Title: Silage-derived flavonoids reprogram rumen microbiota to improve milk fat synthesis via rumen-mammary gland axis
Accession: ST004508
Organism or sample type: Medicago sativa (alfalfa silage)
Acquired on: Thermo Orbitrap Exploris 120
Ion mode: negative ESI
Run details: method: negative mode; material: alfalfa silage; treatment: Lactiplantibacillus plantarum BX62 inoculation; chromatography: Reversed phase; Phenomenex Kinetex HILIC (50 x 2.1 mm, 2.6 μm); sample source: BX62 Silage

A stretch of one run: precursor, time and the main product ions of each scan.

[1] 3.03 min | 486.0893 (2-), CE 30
strong (>30%): 269.0444
medium (5-30%): 113.0240 270.0476 299.0549 351.0550 509.0761 527.0894 703.1339
weak (<5%): 157.0137 175.0235 175.0397 193.0311 193.0543 510.0795 704.1345

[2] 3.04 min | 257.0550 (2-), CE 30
strong (>30%): 161.0238 179.0343 191.0553
medium (5-30%): 133.0290 135.0446 162.0272 170.0291 173.0448 176.0396
weak (<5%): 59.0137 88.0401 93.0343 111.0448 155.0345 170.5305 176.5413 180.0376 192.0587 197.0809 353.0866

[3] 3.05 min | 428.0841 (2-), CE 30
strong (>30%): 223.0603 284.0315 299.0548
medium (5-30%): 99.0084 113.0241 164.0473 205.0502 285.0373 300.0586 329.0653 333.0449 351.0551
weak (<5%): 149.0238 157.0135 175.0237 179.0706 190.0269 193.0536 208.0363 224.0640 314.0410 315.0492 557.1134

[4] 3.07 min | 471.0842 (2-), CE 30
strong (>30%): 269.0444
medium (5-30%): 113.0240 145.0289 193.0339 270.0476 351.0553 509.0761 527.0869 673.1224
weak (<5%): 99.0085 157.0135 163.0394 175.0240 510.0797

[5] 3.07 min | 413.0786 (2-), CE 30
strong (>30%): 223.0604 269.0444
medium (5-30%): 99.0084 113.0241 164.0473 205.0500 270.0477 285.0394 299.0551 333.0447 351.0555
weak (<5%): 149.0239 157.0139 175.0240 179.0707 190.0266 208.0370 224.0636 284.0312 311.0575 427.0654 447.0920 557.1140

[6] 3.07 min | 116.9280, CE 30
strong (>30%): 116.9281
medium (5-30%): 73.0293
weak (<5%): 74.0246 99.0085 99.9254

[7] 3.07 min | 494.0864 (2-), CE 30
strong (>30%): 285.0393
medium (5-30%): 113.0240 193.0340 286.0425 299.0552 300.0245 315.0497 329.0655 351.0555 509.0764 527.0891 703.1321
weak (<5%): 103.0033 120.9962 145.0290 157.0136 163.0391 175.0236 175.0398 193.0504 284.0310 314.0424 316.0540 361.2211 397.0580 406.0639 494.0885 510.0789

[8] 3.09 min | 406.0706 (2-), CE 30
strong (>30%): 285.0393
medium (5-30%): 99.0084 113.0241 134.0365 175.0389 193.0504 284.0320 286.0424 299.0549 333.0452 351.0545
weak (<5%): 149.0604 165.0550 175.0229 179.0342 194.0535 195.0662 239.1280 251.1275 271.1539 281.1379 287.0447 300.0225 301.0334 309.0431 315.0500 387.1644 443.0596

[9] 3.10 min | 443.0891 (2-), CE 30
strong (>30%): 223.0602 329.0652
medium (5-30%): 99.0085 113.0240 164.0472 175.0244 205.0497 299.0181 314.0418 315.0475 330.0689 333.0444
weak (<5%): 149.0237 157.0136 179.0708 190.0263 208.0368 224.0636 351.0547 557.1125

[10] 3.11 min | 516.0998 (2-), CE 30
strong (>30%): 329.0654
medium (5-30%): 113.0241 173.0451 175.0398 179.0344 191.0553 314.0422 315.0485 330.0689 351.0557 353.0864 354.0902 509.0759 527.0905 703.1342
weak (<5%): 135.0444 157.0139 175.0237 180.0378 193.0305 193.0544 299.0180 428.0779 510.0801 516.1042 704.1368

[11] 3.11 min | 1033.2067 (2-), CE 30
strong (>30%): 509.0758 703.1327 1033.2048
medium (5-30%): 157.0136 175.0238 193.0342 193.0507 329.0651 333.0451 351.0553 465.0872 510.0792 527.0921 704.1357 839.1479
weak (<5%): 289.0543 315.0503 447.0759 528.0959 857.1608

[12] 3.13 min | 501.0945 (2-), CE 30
strong (>30%): 299.0548 329.0653
medium (5-30%): 113.0240 145.0292 175.0397 193.0321 284.0316 285.0372 300.0584 314.0420 330.0685 351.0560 509.0760 527.0894 703.1325
weak (<5%): 157.0135 163.0393 175.0235 193.0509 299.0213 315.0481 333.0450 352.0587 413.0690 465.0873 510.0788 673.1226 704.1381

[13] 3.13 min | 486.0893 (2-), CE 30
strong (>30%): 269.0444 299.0548
medium (5-30%): 113.0241 145.0289 193.0323 270.0479 284.0313 300.0584 351.0554 509.0760 527.0889 673.1215 703.1335
weak (<5%): 103.0033 157.0135 163.0395 175.0234 175.0395 193.0507 285.0385 333.0446 465.0877 510.0805 528.0899 704.1366

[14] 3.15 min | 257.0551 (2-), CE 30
strong (>30%): 161.0239 173.0450 179.0344
medium (5-30%): 59.0137 133.0293 135.0447 162.0273 176.0398 191.0555 214.1078 353.0870
weak (<5%): 93.0344 128.0711 137.0242 153.0916 155.0343 170.0292 171.1025 174.0475 180.0383 197.0822 215.0914

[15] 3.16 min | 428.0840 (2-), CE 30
strong (>30%): 193.0503 329.0654
medium (5-30%): 99.0085 113.0241 134.0369 175.0397 223.0603 284.0309 299.0176 299.0555 314.0420 315.0473 330.0686 333.0447 351.0568
weak (<5%): 149.0603 157.0144 160.0159 164.0473 175.0236 178.0260 194.0535 300.0610 428.0830 487.0850 527.1027

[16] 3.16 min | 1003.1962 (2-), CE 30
strong (>30%): 509.0759 527.0900 673.1224 703.1329 1003.1942
medium (5-30%): 157.0136 175.0240 193.0342 193.0505 299.0545 333.0454 351.0552 465.0869 510.0792 704.1359 809.1384 839.1494
weak (<5%): 163.0393 285.0393 289.0553 329.0648 393.0639 447.0756 497.0920 528.0984 674.1245 827.1508

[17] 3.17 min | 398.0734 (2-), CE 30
strong (>30%): 193.0502 269.0443
medium (5-30%): 99.0084 113.0240 134.0368 175.0399 270.0478 285.0393 333.0453
weak (<5%): 85.0292 96.9597 149.0603 160.0160 175.0237 178.0265 194.0535 284.0313 351.0559 427.0638 527.1022

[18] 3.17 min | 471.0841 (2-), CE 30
strong (>30%): 269.0444
medium (5-30%): 113.0241 145.0291 193.0347 270.0478 351.0555 509.0760 527.0875 673.1224
weak (<5%): 99.0085 157.0139 163.0396 175.0245 510.0781 674.1281

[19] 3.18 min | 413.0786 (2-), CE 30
strong (>30%): 223.0605 269.0446 299.0549 329.0656
medium (5-30%): 99.0085 113.0241 119.0498 134.0371 145.0290 163.0395 164.0470 175.0238 193.0510 205.0499 270.0479 284.0315 285.0368 300.0586 314.0420 330.0684 333.0451 351.0556
weak (<5%): 95.0135 157.0139 175.0399 224.0648 299.0203 315.0468

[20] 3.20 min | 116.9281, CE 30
strong (>30%): 116.9281
medium (5-30%): 73.0293
weak (<5%): 74.0246 99.0085 99.9254

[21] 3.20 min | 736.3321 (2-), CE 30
strong (>30%): 706.3201 706.8215 1119.5535
medium (5-30%): 233.0657 320.0905 707.3217 957.5024 1101.5454 1120.5581 1121.5624 1413.6494 1414.6467
weak (<5%): 191.0550 205.0706 245.0923 293.0863 383.0739 640.3002 640.8023 958.5078 1102.5515 1415.6488

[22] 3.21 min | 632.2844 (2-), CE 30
strong (>30%): 632.2834
medium (5-30%): 763.4249 781.4328 895.4670 939.4557 940.4575
weak (<5%): 143.0342 161.0451 163.0605 205.0706 221.0657 299.0547 359.1441 469.2190 495.1940 559.2543 601.2852 623.2789 623.7781 764.4263 782.4400 863.4392 877.4563 878.4621 896.4675 913.4856 1039.5034 1040.5009

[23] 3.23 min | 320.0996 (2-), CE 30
strong (>30%): 96.9597 152.0110 399.0916 581.1852
medium (5-30%): 85.0292 108.0215 128.0350 129.0189 137.0968 153.0166 181.0863 187.0968 197.1178 239.1281 240.1313 400.0946 417.1023 582.1896
weak (<5%): 98.9555 109.0293 111.0085 157.0623 179.1070 205.0336 273.2061 285.0620 286.1017 553.1896

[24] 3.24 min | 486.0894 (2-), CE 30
strong (>30%): 269.0445 299.0549
medium (5-30%): 113.0241 193.0321 270.0478 284.0314 300.0588 351.0559 509.0761 527.0892 703.1332
weak (<5%): 145.0290 157.0137 163.0390 175.0240 175.0400 193.0510 285.0369 465.0853 510.0795 673.1198 704.1405

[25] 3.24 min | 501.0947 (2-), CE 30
strong (>30%): 299.0550 329.0653
medium (5-30%): 113.0240 145.0289 163.0395 175.0239 193.0328 194.0212 284.0315 300.0597 314.0421 315.0491 330.0689 351.0557 509.0761 510.0789 527.0863 673.1232 703.1317
weak (<5%): 152.0109 157.0135 175.0400 285.0381 299.0186 428.0765 465.0860 501.0878 674.1238

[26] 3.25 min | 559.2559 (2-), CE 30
strong (>30%): 559.2560
medium (5-30%): 895.4651 939.4557
weak (<5%): 119.0349 131.0347 161.0449 221.0668 417.1016 469.2237 471.1553 478.2288 528.2554 749.4088 763.4212 764.4234 781.4338 782.4387 793.4025 807.4198 823.4456 863.4396 864.4515 877.4566 878.4611 896.4694 913.4828 914.4910 940.4580

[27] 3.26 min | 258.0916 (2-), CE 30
strong (>30%): 59.0136 133.0578 207.1021 457.1703
medium (5-30%): 57.0344 71.0137 74.0246 75.0085 85.0293 87.0086 99.0084 113.0241 133.5596 155.1074 161.0241 171.1032 187.1117 195.1384 213.1493 215.1072 239.1285 249.0606 258.0916 267.0713 458.1745
weak (<5%): 163.1130 179.0342 217.1066

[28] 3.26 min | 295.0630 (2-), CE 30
strong (>30%): 81.0343 223.0423 284.0316 285.0389 447.0915 489.1022
medium (5-30%): 71.0136 96.9598 99.0447 101.0241 130.0869 142.0870 163.0391 223.5436 227.0341 232.1337 250.1439 255.0291 256.0348 264.0635 286.0421 429.0852 448.0951 490.1055
weak (<5%): 85.0292 113.0240 119.0497 251.0822

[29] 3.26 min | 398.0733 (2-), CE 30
strong (>30%): 193.0503 269.0445
medium (5-30%): 99.0085 113.0241 134.0369 175.0400 270.0479 299.0550 333.0451
weak (<5%): 85.0293 149.0603 157.0135 163.0395 175.0238 178.0266 194.0535 271.0494 284.0313 285.0385 300.0585 351.0553 427.0661 527.1025

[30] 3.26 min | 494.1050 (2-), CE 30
strong (>30%): 113.0240 175.0397 299.0547 461.1069 494.1043
medium (5-30%): 134.0366 135.0447 145.0293 160.0159 161.0239 193.0513 269.0443 284.0314 285.0388 298.0474 300.0589 318.0663 329.0645 351.0549 397.0757 397.5780 406.0813 406.5825 446.0831 447.0853 462.1068 513.1068 543.1116

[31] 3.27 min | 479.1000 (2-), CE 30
strong (>30%): 269.0444 431.0962 479.0986
medium (5-30%): 113.0239 134.0368 145.0292 157.0139 175.0398 193.0517 268.0362 270.0479 285.0393 299.0551 351.0555 382.0706 382.5732 391.0768 391.5794 397.0738 406.0804 432.0995 461.1062 513.1063 514.1089 689.1526
weak (<5%): 160.0156 163.0389 783.1605

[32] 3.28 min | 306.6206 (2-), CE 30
strong (>30%): 119.0498 135.0446 246.5919 306.6205 358.1392
medium (5-30%): 86.0007 113.9954 120.0532 136.0480 145.0289 161.0238 225.6052 233.6024 234.1043 247.0936 289.1517 315.1340 332.1602 359.1423 478.1974 494.1916
weak (<5%): 115.0510 152.0114 226.1067 238.5940 279.1592 333.1640 417.1014

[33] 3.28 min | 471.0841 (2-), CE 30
strong (>30%): 269.0443
medium (5-30%): 113.0240 145.0289 163.0395 193.0344 270.0478 351.0553 509.0757 527.0861 673.1224
weak (<5%): 99.0086 157.0136 175.0239 510.0806 674.1264

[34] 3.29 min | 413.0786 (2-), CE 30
strong (>30%): 96.9598 98.9557 163.0395 329.0651
medium (5-30%): 99.0085 113.0241 119.0498 145.0289 175.0240 193.0509 256.9962 257.9990 258.9931 269.0443 284.0309 299.0177 299.0553 314.0417 315.0471 330.0687 333.0446 351.0552 497.0901
weak (<5%): 97.9591 98.9639 134.0368 164.0438 300.0593

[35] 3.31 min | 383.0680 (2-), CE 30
strong (>30%): 163.0395 269.0444
medium (5-30%): 99.0084 113.0240 119.0498 145.0290 270.0477 333.0454
weak (<5%): 85.0292 164.0427 175.0239 193.0340 285.0393 351.0557 427.0655 497.0912

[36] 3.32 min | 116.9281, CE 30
strong (>30%): 116.9281
medium (5-30%): 73.0292
weak (<5%): 74.0244 99.0085 99.9254

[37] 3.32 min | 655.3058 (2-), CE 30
strong (>30%): 625.2945 625.7952 1251.5967 1252.5983
medium (5-30%): 149.0454 161.0455 301.0349 559.2761 624.7931 626.2972 957.5004 958.5049 1089.5457 1090.5488 1250.5957 1253.5996
weak (<5%): 139.0703 143.0350 165.0556 195.0661 205.0714 329.0635 625.4305 625.6649 939.5015 1071.5277 1119.5499 1249.6143

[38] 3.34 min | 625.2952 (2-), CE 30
strong (>30%): 625.2950 1089.5443
medium (5-30%): 131.0345 161.0448 205.0710 957.5026 1071.5334 1072.5343 1090.5460 1091.5458
weak (<5%): 137.0236 139.0029 143.0344 157.0135 159.0295 163.0606 165.0547 247.0802 299.0550 544.2668 616.2911 616.7902 763.4232 881.4840 925.4776 958.5082 959.5101 1073.5378

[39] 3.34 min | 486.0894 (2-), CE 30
strong (>30%): 269.0445 299.0548
medium (5-30%): 113.0241 145.0290 157.0137 163.0396 175.0236 193.0331 270.0477 284.0315 285.0375 300.0584 351.0556 509.0760 527.0873 673.1235 703.1340
weak (<5%): 103.0037 131.0349 333.0461 413.0681 465.0865 510.0805 528.0896 674.1248 749.4086

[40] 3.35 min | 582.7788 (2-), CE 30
strong (>30%): 1105.5396 1106.5424
medium (5-30%): 131.0344 152.0110 165.0551 195.0646 399.0915 417.1021 552.2656 552.7684 973.4950 974.4951 1107.5447
weak (<5%): 122.8402 122.9516 139.0023 143.0335 163.0596 205.0708 486.2409 553.2678 603.3920 779.4178 1088.5402 1108.5471

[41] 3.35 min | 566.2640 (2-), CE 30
strong (>30%): 566.2634
medium (5-30%): 763.4241 807.4133 953.4702 1075.5281
weak (<5%): 119.0344 131.0346 143.0345 161.0451 163.0605 205.0710 462.2353 493.2399 535.2633 537.2650 557.2578 557.7620 631.3815 632.3900 649.3933 650.3951 731.3986 745.4093 764.4341 808.4123 943.4862 954.4736 1073.5126

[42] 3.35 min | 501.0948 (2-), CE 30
strong (>30%): 329.0653
medium (5-30%): 113.0240 145.0289 152.0110 163.0394 193.0340 299.0175 299.0551 314.0421 315.0485 330.0690 351.0553 399.0909 509.0760 527.0865 673.1217 779.4192
weak (<5%): 119.0498 157.0135 175.0240 284.0323 300.0591 417.0995 428.0766 497.0923 510.0805 674.1242 780.4240

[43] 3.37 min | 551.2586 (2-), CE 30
strong (>30%): 551.2580
medium (5-30%): 953.4708
weak (<5%): 115.0398 119.0348 131.0346 139.0034 143.0341 149.0449 161.0451 163.0606 205.0708 447.2286 520.2557 520.7598 542.2518 542.7532 601.3727 619.3810 627.3522 701.3850 733.4155 734.4185 777.4057 778.4122 891.4658 908.4740 954.4719 955.4668

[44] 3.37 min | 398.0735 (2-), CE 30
strong (>30%): 163.0395 269.0444 284.0315 299.0549
medium (5-30%): 85.0293 99.0085 113.0241 119.0498 145.0290 152.0109 175.0239 193.0513 223.1330 270.0474 285.0374 300.0585 333.0447 351.0557
weak (<5%): 96.9598 134.0367 149.0451 157.0141 164.0430 175.0403 267.1231 267.1595 497.0905

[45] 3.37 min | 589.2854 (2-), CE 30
strong (>30%): 1119.5541 1120.5581
medium (5-30%): 124.3985 559.2739 559.7764 957.5026 958.5042 1121.5591
weak (<5%): 124.5098 143.0344 157.0134 161.0451 163.0609 205.0707 1101.5366

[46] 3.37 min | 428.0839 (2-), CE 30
strong (>30%): 193.0504 314.0419 329.0652 395.0999
medium (5-30%): 96.9598 99.0084 113.0241 120.0120 134.0368 175.0229 175.0387 299.0176 299.0553 315.0479 330.0687 333.0450 351.0549 396.1030
weak (<5%): 149.0603 157.0135 160.0160 178.0263 194.0536 223.0609 256.9959 269.0440 284.0310 397.1011

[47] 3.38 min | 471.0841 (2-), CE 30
strong (>30%): 269.0444
medium (5-30%): 113.0240 145.0290 193.0348 270.0478 351.0549 509.0760 527.0861 673.1219
weak (<5%): 99.0085 157.0138 163.0395 175.0244 510.0796 674.1264

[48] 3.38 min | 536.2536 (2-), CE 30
strong (>30%): 536.2530
medium (5-30%): 113.0240 137.0240 399.0917 923.4611 924.4656
weak (<5%): 115.0394 119.0346 131.0347 143.0346 149.0447 152.0111 163.0610 205.0710 417.1006 527.2479 527.7512 601.3679 602.3759 619.3837 620.3863 701.3859 733.4120 734.4191 777.4033 778.4082 861.4655 925.4633

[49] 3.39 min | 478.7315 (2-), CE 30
strong (>30%): 478.7309
medium (5-30%): 101.0242 113.0241 777.4014 807.4137 808.4164
weak (<5%): 119.0345 131.0343 139.0030 149.0453 157.0138 161.0445 388.1958 469.3310 601.3746 602.3762 619.3842 620.3816 627.3527 701.3831 733.4157 734.4146 751.4212 778.4003 809.4216

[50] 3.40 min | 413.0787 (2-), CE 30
strong (>30%): 163.0395 269.0445 299.0551 314.0420 329.0654
medium (5-30%): 96.9598 99.0084 113.0241 119.0499 134.0368 145.0290 164.0460 175.0235 193.0513 223.0604 256.9961 270.0479 284.0312 299.0179 300.0583 315.0484 330.0688 333.0450 351.0558
weak (<5%): 98.9554 157.0132 285.0360 497.0932

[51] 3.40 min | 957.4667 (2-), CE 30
strong (>30%): 957.4660
medium (5-30%): 777.4033
weak (<5%): 157.0135 619.3828 701.3860 733.4149 778.4080 895.4669 896.4696 913.4789 959.4637 1089.5404
